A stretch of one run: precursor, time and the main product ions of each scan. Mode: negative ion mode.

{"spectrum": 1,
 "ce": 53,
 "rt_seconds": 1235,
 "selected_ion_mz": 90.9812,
 "x": [55.6222, 57.2875, 65.0229, 83.5726, 86.6832],
 "intensity": [77, 76, 78, 88, 100]}

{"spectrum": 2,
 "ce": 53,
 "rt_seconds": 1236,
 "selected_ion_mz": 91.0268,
 "x": [50.8687, 54.9905],
 "intensity": [100, 90]}

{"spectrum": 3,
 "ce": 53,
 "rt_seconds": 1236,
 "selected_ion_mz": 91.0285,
 "x": [69.3647, 70.4871, 80.7707],
 "intensity": [99, 100, 100]}

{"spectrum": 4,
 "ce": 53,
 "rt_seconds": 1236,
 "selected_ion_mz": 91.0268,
 "x": [52.7421, 63.0467, 68.5253, 80.1849],
 "intensity": [65, 73, 77, 100]}

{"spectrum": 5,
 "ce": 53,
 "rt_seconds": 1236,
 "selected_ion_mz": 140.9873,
 "x": [76.9354, 83.9712, 91.9914, 99.0411],
 "intensity": [64, 66, 100, 73]}

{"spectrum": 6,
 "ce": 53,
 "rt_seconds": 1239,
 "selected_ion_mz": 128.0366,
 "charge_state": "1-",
 "x": [59.2631, 69.3740, 79.6726, 86.9743, 96.6430, 128.0367],
 "intensity": [6, 6, 6, 6, 6, 100]}

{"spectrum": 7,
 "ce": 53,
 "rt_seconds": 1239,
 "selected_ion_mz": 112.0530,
 "x": [51.6123, 65.7015, 69.0567, 71.3343, 86.5221, 97.5444, 101.5550, 105.3371, 112.0531],
 "intensity": [7, 7, 7, 6, 7, 8, 7, 7, 100]}

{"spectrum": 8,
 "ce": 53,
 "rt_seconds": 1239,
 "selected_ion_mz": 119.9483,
 "x": [61.9883, 70.6962, 79.3410, 88.4977, 97.5362, 112.7174],
 "intensity": [100, 7, 6, 7, 7, 9]}

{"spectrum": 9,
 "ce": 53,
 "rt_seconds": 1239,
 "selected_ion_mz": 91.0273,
 "x": [50.0271, 53.9641, 54.9351, 55.0440, 55.9395, 57.9207, 57.9488, 60.0724, 63.0767, 66.9863, 68.0764, 69.0538, 71.9017, 73.9370, 78.0726, 81.9929, 87.0579, 89.1042],
 "intensity": [85, 74, 93, 71, 76, 100, 89, 93, 79, 99, 75, 82, 73, 75, 90, 78, 89, 90]}

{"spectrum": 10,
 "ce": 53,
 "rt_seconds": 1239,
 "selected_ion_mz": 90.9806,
 "x": [55.6304, 62.8642, 66.8420, 75.3470, 76.0362, 84.4057, 85.1364],
 "intensity": [73, 80, 94, 97, 100, 90, 95]}

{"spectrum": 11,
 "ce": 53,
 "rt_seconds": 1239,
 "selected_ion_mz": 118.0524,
 "x": [51.4116, 53.8170, 58.4759, 71.0936, 74.0251, 86.7293, 99.1708, 116.0800],
 "intensity": [44, 44, 49, 51, 100, 52, 49, 62]}

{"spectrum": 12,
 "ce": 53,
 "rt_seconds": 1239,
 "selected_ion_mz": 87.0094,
 "x": [50.7565, 58.5113, 64.2088, 68.0525],
 "intensity": [96, 97, 98, 100]}

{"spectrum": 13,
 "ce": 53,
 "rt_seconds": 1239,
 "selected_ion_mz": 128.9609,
 "x": [57.1683, 73.2245, 84.9437, 91.9905, 124.6449],
 "intensity": [17, 16, 100, 24, 17]}

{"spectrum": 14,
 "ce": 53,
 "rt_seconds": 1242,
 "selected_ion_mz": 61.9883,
 "x": [61.9884],
 "intensity": [100]}

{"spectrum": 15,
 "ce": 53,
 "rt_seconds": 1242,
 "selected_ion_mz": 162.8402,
 "x": [53.4215, 61.9883, 84.4105, 86.8376, 91.9889, 128.6007, 139.4371, 140.5110, 155.3246, 162.8404],
 "intensity": [4, 17, 4, 4, 5, 4, 5, 4, 4, 100]}

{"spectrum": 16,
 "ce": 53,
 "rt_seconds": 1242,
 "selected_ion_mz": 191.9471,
 "x": [61.9883, 85.9425, 145.8633, 158.0163, 163.8744],
 "intensity": [100, 3, 13, 3, 12]}

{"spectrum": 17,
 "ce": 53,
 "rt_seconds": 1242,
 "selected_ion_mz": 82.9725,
 "x": [61.1394, 64.9542],
 "intensity": [100, 99]}

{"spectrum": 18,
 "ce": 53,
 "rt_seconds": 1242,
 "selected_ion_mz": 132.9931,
 "x": [68.9958, 77.9157, 91.9925, 105.8652, 115.0053],
 "intensity": [100, 19, 23, 19, 20]}

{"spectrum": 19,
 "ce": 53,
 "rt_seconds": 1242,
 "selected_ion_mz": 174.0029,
 "x": [59.8767, 61.9883, 71.3651, 91.9915, 97.3801, 103.5359, 128.0367],
 "intensity": [12, 100, 10, 16, 11, 13, 12]}

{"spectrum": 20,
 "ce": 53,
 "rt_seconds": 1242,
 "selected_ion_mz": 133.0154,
 "x": [68.9959, 72.8782, 91.9923, 114.1260],
 "intensity": [100, 22, 32, 24]}

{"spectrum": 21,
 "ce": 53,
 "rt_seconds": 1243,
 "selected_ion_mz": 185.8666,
 "x": [57.9756, 61.9884, 91.9893, 91.9946, 104.1353, 123.9576, 135.0449, 137.8979, 139.8746, 150.8751, 154.1722, 157.8848],
 "intensity": [25, 100, 25, 19, 18, 20, 19, 20, 49, 20, 19, 38]}

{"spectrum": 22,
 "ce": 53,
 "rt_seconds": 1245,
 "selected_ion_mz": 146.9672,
 "x": [61.9884],
 "intensity": [100]}

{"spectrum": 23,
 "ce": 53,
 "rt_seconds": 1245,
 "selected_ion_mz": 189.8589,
 "x": [54.9761, 61.9883, 143.8665, 161.8773, 189.8589],
 "intensity": [3, 100, 75, 39, 9]}

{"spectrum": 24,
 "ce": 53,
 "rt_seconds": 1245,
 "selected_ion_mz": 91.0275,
 "x": [75.2070],
 "intensity": [100]}

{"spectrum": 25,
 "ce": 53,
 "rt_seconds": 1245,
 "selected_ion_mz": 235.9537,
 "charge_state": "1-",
 "x": [61.9883, 91.9888, 91.9937, 146.0243, 165.9841, 184.2053, 193.1281],
 "intensity": [100, 6, 8, 5, 5, 6, 5]}

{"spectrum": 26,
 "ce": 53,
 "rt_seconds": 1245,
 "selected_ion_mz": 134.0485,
 "x": [74.8971, 91.9916, 92.0262, 107.0377, 134.0486],
 "intensity": [26, 62, 33, 73, 100]}

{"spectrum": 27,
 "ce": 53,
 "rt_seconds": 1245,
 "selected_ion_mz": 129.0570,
 "x": [64.1173, 83.7362, 84.2684, 84.9437, 85.1938, 91.9904],
 "intensity": [17, 21, 18, 100, 20, 45]}

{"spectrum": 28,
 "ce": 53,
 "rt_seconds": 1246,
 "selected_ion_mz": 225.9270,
 "x": [60.0106, 61.9883, 91.9913, 125.8937, 169.0462, 215.9715],
 "intensity": [7, 100, 11, 9, 8, 8]}

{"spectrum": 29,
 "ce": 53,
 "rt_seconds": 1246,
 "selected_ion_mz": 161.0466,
 "x": [62.6368, 80.5097, 91.9922, 126.6350],
 "intensity": [89, 69, 99, 100]}

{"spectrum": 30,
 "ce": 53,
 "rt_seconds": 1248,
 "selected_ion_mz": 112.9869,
 "x": [68.9958, 112.9872],
 "intensity": [100, 5]}

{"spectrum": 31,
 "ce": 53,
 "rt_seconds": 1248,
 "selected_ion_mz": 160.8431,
 "x": [54.3661, 57.5631, 77.4895, 94.5297, 112.8358, 119.5499, 143.9691, 160.8434],
 "intensity": [3, 4, 3, 4, 4, 4, 4, 100]}

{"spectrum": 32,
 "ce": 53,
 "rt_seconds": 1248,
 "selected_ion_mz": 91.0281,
 "x": [56.5397, 72.4537],
 "intensity": [82, 100]}

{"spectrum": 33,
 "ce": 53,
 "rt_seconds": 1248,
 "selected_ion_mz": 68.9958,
 "x": [50.5512, 50.7745, 56.3582, 59.4160, 60.1593, 66.2364],
 "intensity": [76, 74, 78, 84, 100, 89]}

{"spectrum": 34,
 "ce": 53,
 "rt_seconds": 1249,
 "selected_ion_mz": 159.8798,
 "x": [61.9885, 78.7959, 97.5332, 112.7288, 141.8696, 159.8798],
 "intensity": [100, 26, 23, 24, 63, 66]}

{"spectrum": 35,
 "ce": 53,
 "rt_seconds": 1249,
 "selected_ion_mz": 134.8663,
 "x": [65.0145, 66.0097, 89.0251, 92.0262, 134.8668],
 "intensity": [53, 22, 29, 100, 73]}

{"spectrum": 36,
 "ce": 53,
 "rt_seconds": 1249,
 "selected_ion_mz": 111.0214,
 "x": [91.9914, 101.8765, 106.8958, 111.0216],
 "intensity": [100, 65, 63, 92]}

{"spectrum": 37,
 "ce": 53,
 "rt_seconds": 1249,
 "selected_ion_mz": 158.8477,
 "x": [96.4018, 117.8181, 127.3417, 145.6798, 158.8477],
 "intensity": [83, 80, 84, 83, 100]}

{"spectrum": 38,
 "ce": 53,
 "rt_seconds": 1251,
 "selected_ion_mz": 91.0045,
 "x": [64.6278, 68.8032, 71.1022, 71.3988, 75.9081],
 "intensity": [100, 86, 94, 87, 90]}

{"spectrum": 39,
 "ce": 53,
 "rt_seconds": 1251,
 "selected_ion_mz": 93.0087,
 "x": [55.7008, 57.4110, 70.2412],
 "intensity": [100, 82, 95]}

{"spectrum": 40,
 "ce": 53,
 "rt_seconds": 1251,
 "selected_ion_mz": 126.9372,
 "x": [52.3819, 59.7660, 60.1644, 63.5079, 82.9463, 91.9924, 96.4693, 98.1763, 100.4116],
 "intensity": [9, 9, 10, 9, 100, 19, 9, 10, 10]}

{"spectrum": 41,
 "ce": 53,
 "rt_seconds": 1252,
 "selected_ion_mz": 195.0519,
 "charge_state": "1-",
 "x": [50.3192, 59.0139, 78.7366, 86.2938, 91.9904, 97.3281, 148.1654, 153.2684],
 "intensity": [52, 86, 56, 66, 100, 62, 85, 77]}

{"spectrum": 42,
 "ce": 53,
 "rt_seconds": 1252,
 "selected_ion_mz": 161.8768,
 "x": [51.8148, 56.3394, 57.4638, 80.4587, 91.9913, 97.3901, 143.8671, 161.8768],
 "intensity": [28, 27, 33, 34, 73, 37, 100, 43]}

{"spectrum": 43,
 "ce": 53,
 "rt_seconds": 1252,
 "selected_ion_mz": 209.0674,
 "x": [54.0744, 58.9805, 61.9883, 163.0908],
 "intensity": [10, 9, 100, 11]}

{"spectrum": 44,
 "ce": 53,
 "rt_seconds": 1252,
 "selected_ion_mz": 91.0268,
 "x": [51.9236, 54.0746, 59.9853, 84.9958],
 "intensity": [78, 93, 95, 100]}

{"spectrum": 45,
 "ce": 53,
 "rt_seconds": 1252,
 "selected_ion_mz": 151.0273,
 "x": [57.0780, 91.9901, 127.9011, 139.0937, 151.0278],
 "intensity": [49, 79, 61, 55, 100]}

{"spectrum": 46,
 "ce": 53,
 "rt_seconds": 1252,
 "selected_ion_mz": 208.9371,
 "x": [55.9041, 60.0803, 61.9883, 63.0941, 83.1136, 86.0354, 91.9896, 100.0135, 107.0074, 116.8908],
 "intensity": [15, 13, 100, 12, 15, 16, 31, 15, 15, 14]}

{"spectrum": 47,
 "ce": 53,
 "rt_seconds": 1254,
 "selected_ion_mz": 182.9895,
 "x": [68.9958, 112.9870],
 "intensity": [100, 23]}

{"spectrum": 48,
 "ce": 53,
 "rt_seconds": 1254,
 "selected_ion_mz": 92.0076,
 "x": [53.0199, 54.4891, 66.9359, 76.6516],
 "intensity": [89, 85, 81, 100]}

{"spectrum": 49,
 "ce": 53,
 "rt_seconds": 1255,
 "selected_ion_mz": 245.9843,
 "x": [50.9731, 61.9883, 122.9776, 218.8174],
 "intensity": [2, 100, 2, 2]}

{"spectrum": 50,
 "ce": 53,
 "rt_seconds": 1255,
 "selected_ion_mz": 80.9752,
 "x": [69.4564, 79.3733],
 "intensity": [90, 100]}

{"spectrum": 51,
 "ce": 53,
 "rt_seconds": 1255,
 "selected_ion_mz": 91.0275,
 "x": [55.2862, 68.8942, 76.8624],
 "intensity": [100, 75, 77]}

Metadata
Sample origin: Mus musculus
Instrument: Thermo Q Exactive Orbitrap
Study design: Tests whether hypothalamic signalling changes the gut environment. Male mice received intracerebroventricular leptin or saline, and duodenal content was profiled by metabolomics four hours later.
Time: 4 h after injection
Material: duodenum intestinal content
Treatment: intracerebroventricular leptin
Dose: 3 µg per mouse
Sample: sample source: Intestinal content
Title: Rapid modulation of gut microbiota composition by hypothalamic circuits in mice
